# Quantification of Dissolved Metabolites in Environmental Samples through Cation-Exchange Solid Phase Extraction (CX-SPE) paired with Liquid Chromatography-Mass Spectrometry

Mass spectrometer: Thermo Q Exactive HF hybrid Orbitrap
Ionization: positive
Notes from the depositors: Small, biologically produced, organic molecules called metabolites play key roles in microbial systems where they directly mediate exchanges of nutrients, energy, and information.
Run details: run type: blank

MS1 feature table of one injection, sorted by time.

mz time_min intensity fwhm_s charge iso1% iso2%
402.016 11.11 1.9e4 43 - - -
98.097 11.11 1.7e4 39 - - -
292.877 11.11 1.6e4 18 - - -
140.107 11.11 1.5e4 36 - - -
233.915 11.11 1.5e4 13 - - -
252.025 11.13 3.8e4 108 - - -
336.326 11.13 2.3e4 89 - - -
127.051 11.13 1.9e4 11 - - -
202.934 11.13 1.6e4 10 - - -
154.087 11.14 1.5e4 17 - - -
587.750 11.14 1.5e4 20 - - -
130.050 11.16 1.7e4 9 - - -
195.113 11.16 1.6e4 10 - - -
186.913 11.18 1.5e4 35 - - -
234.918 11.19 6.9e4 43 - - -
340.042 11.19 1.5e4 48 - - -
229.199 11.21 1.7e4 20 - - -
275.278 11.21 1.7e4 58 - - -
107.967 11.21 1.5e4 11 - - -
274.911 11.23 3.0e4 35 - - -
430.024 11.23 2.8e4 86 - - -
322.868 11.23 1.7e4 33 - - -
175.098 11.23 1.5e4 24 - - -
249.124 11.23 1.5e4 36 - - -
132.077 11.24 5.2e4 11 - - -
136.971 11.24 1.6e4 53 - - -
157.134 11.24 1.5e4 16 - - -
159.113 11.26 2.0e4 40 - - -
397.399 11.26 1.8e4 78 - - -
164.107 11.26 1.7e4 46 - - -
176.140 11.27 1.6e4 35 - - -
137.082 11.29 1.9e4 12 - - -
412.993 11.31 1.4e4 17 - - -
407.051 11.32 1.7e4 17 - - -
371.093 11.32 1.7e4 10 - - -
466.991 11.34 1.7e4 25 - - -
128.071 11.35 1.4e4 6 - - -
419.002 11.37 2.4e4 12 - - -
422.185 11.37 2.0e4 33 - - -
133.063 11.37 1.9e4 11 - - -
413.267 11.37 1.9e4 84 - - -
135.056 11.37 1.9e4 61 - - -
188.129 11.37 1.6e4 25 - - -
139.098 11.37 1.5e4 13 - - -
489.991 11.37 1.5e4 36 - - -
237.076 11.37 1.4e4 11 - - -
397.020 11.39 1.0e5 22 - - -
112.040 11.39 2.1e4 106 - - -
233.112 11.39 2.1e4 46 - - -
421.200 11.39 1.5e4 13 - - -
564.144 11.40 4.1e4 18 - - -
586.126 11.40 2.9e4 17 - - -
474.894 11.40 1.8e4 20 - - -
316.189 11.42 2.4e4 45 - - -
399.891 11.42 2.1e4 56 - - -
280.900 11.42 2.1e4 20 - - -
478.865 11.42 2.1e4 44 - - -
140.037 11.42 1.9e4 15 - - -
296.045 11.42 1.9e4 16 - - -
256.264 11.42 1.7e4 8 - - -
335.158 11.42 1.6e4 14 - - -
246.134 11.42 1.5e4 30 - - -
77.039 11.42 1.5e4 33 - - -
474.997 11.43 6.1e4 17 - - -
245.079 11.43 5.4e4 97 - - -
140.057 11.43 3.3e4 27 - - -
608.108 11.43 2.6e4 22 - - -
250.178 11.43 2.1e4 101 - - -
509.011 11.43 2.0e4 12 - - -
398.023 11.43 1.5e4 18 - - -
642.121 11.43 1.5e4 10 - - -
454.018 11.43 1.5e4 11 - - -
140.034 11.45 3.2e4 77 - - -
352.910 11.45 2.0e4 12 - - -
453.015 11.50 1.0e5 16 - - -
193.095 11.50 6.6e4 38 - - -
141.047 11.50 6.4e4 26 - - -
356.881 11.50 6.3e4 26 1 22 -
396.917 11.50 3.9e4 18 - - -
266.173 11.50 2.7e4 31 - - -
133.064 11.50 2.5e4 16 - - -
416.848 11.50 2.3e4 21 - - -
401.888 11.50 2.1e4 14 - - -
391.961 11.50 2.1e4 29 - - -
261.121 11.50 2.0e4 41 - - -
170.093 11.50 1.8e4 27 - - -
530.992 11.50 1.6e4 10 - - -
141.066 11.50 1.6e4 45 - - -
352.059 11.51 5.6e4 19 - - -
161.129 11.51 4.5e4 162 - - -
355.060 11.51 4.4e4 17 - - -
382.878 11.51 3.1e4 65 - - -
664.103 11.51 1.8e4 16 - - -
189.114 11.51 1.8e4 148 - - -
176.092 11.51 1.6e4 13 - - -
304.900 11.51 1.5e4 18 - - -
291.069 11.53 3.3e4 17 - - -
338.870 11.53 3.0e4 29 - - -
438.830 11.55 2.0e4 55 - - -
414.840 11.55 1.5e4 19 - - -
106.050 11.56 1.1e5 23 - - -
400.888 11.56 7.0e4 86 - - -
150.014 11.56 2.1e4 20 - - -
139.098 11.56 1.8e4 21 - - -
454.978 11.56 1.6e4 10 - - -
209.154 11.56 1.6e4 13 - - -
323.057 11.58 6.9e4 609 - - -
225.087 11.58 2.6e4 16 - - -
160.108 11.58 1.7e4 27 - - -
116.082 11.59 2.3e4 27 - - -
313.997 11.59 1.6e4 27 - - -
137.108 11.59 1.5e4 108 - - -
587.750 11.59 1.5e4 12 - - -
210.998 11.61 2.6e4 18 - - -
279.903 11.62 2.3e4 83 - - -
153.114 11.62 2.1e4 27 - - -
127.051 11.62 1.7e4 34 - - -
152.118 11.62 1.6e4 33 - - -
155.093 11.62 1.6e4 8 - - -
184.108 11.62 1.4e4 16 - - -
146.093 11.64 1.1e5 12 - - -
126.970 11.66 1.5e4 31 - - -
360.852 11.66 1.5e4 51 - - -
63.064 11.67 1.5e4 21 - - -
335.979 11.71 2.0e4 188 - - -
159.113 11.71 1.6e4 24 - - -
181.097 11.71 1.5e4 29 - - -
133.064 11.74 1.9e4 9 - - -
185.140 11.74 1.4e4 7 - - -
154.134 11.74 1.4e4 7 - - -
102.067 11.75 5.1e4 6 - - -
99.092 11.75 4.4e4 23 - - -
114.103 11.75 4.3e4 9 - - -
130.098 11.75 3.9e4 5 - - -
137.082 11.75 2.2e4 22 - - -
139.098 11.75 2.2e4 7 - - -
170.093 11.75 2.1e4 5 - - -
144.113 11.75 2.0e4 13 - - -
169.109 11.75 1.9e4 14 - - -
88.088 11.75 1.7e4 21 - - -
155.093 11.75 1.6e4 6 - - -
86.072 11.75 1.5e4 44 - - -
76.040 11.79 7.9e4 13 - - -
148.061 11.79 6.5e4 45 - - -
130.050 11.80 1.7e4 42 - - -
103.051 11.82 9.7e4 9 - - -
117.066 11.82 7.8e4 17 - - -
360.150 11.82 5.5e4 21 - - -
132.077 11.84 3.2e4 15 - - -
87.045 11.84 2.0e4 12 - - -
467.147 11.85 1.9e4 67 - - -
452.322 11.87 1.9e4 180 - - -
176.140 11.89 1.6e4 46 - - -
213.011 11.89 1.5e4 14 - - -
474.894 11.90 1.7e4 10 - - -
112.062 11.92 4.0e4 18 - - -
108.045 11.92 2.0e4 21 - - -
401.248 11.92 1.5e4 15 - - -
97.051 11.93 1.6e4 22 - - -
336.181 11.93 1.5e4 15 - - -
108.081 11.95 1.7e4 171 - - -
148.097 11.95 1.6e4 72 - - -
291.069 11.95 1.5e4 15 - - -
120.081 11.95 1.5e4 67 - - -
294.952 11.97 6.2e4 245 - - -
336.862 11.97 2.2e4 121 - - -
163.123 11.97 1.4e4 6 - - -
230.150 12.00 2.0e4 244 - - -
243.150 12.00 1.6e4 10 - - -
242.223 12.00 1.6e4 58 - - -
322.868 12.02 2.2e4 70 - - -
276.895 12.02 2.1e4 70 - - -
218.937 12.03 8.8e4 105 - - -
233.112 12.03 1.6e4 29 - - -
280.900 12.03 1.6e4 51 - - -
166.087 12.05 1.6e4 7 - - -
339.621 12.07 1.5e4 16 - - -
198.085 12.08 1.9e4 14 - - -
176.103 12.11 4.5e4 19 - - -
133.064 12.11 2.0e4 25 - - -
178.009 12.13 2.3e4 18 - - -
378.863 12.15 2.6e4 88 - - -
304.900 12.15 1.6e4 33 - - -
148.112 12.15 1.5e4 67 - - -
134.045 12.16 5.0e4 16 - - -
140.959 12.18 7.1e4 132 - - -
199.991 12.21 1.6e4 13 - - -
201.033 12.24 5.5e4 12 - - -
347.139 12.24 3.5e4 21 - - -
274.996 12.26 2.3e4 21 - - -
157.950 12.28 3.0e4 9 - - -
148.926 12.29 2.1e4 11 - - -
222.950 12.32 1.7e4 29 - - -
115.123 12.36 3.5e4 80 - - -
133.064 12.36 2.0e4 19 - - -
103.095 12.36 1.5e4 34 - - -
251.055 12.36 1.5e4 47 - - -
229.073 12.38 1.5e4 26 - - -
447.347 12.39 1.4e4 17 - - -
402.884 12.41 1.6e4 53 - - -
